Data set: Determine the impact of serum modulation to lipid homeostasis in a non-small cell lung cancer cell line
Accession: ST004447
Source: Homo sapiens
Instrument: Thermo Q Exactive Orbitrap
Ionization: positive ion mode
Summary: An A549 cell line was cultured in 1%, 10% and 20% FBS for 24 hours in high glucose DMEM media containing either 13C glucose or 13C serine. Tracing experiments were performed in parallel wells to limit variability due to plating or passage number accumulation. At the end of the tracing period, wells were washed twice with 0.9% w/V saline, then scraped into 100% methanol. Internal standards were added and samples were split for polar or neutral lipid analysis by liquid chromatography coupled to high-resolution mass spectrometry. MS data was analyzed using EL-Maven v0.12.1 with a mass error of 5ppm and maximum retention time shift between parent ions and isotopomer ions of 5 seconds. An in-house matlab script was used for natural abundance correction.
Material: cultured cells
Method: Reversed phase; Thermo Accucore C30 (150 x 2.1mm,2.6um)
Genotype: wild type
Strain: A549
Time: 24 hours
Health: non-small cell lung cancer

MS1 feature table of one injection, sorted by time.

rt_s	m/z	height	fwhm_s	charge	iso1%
2115	236.186	1.1e5	4	-	-
2115	234.170	1.1e5	6	-	-
2127	220.039	1.3e5	3	-	-
2133	236.186	1.1e5	8	-	-
2138	220.191	3.4e5	9	-	-
2138	220.040	3.3e5	3	-	-
2138	218.175	1.9e5	9	-	-
2138	206.175	1.7e5	3	-	-
2138	234.170	1.5e5	8	-	-
2138	217.155	1.4e5	3	-	-
2138	219.171	1.4e5	3	-	-
2138	203.176	1.4e5	3	-	-
2138	231.171	1.2e5	3	-	-
2138	204.160	1.2e5	3	-	-
2138	216.160	1.1e5	8	-	-
2138	220.155	1.1e5	3	-	-
2143	220.039	1.5e5	3	-	-
2154	220.039	5.7e5	3	-	-
2154	280.097	1.8e5	4	-	-
2154	201.008	1.7e5	3	-	-
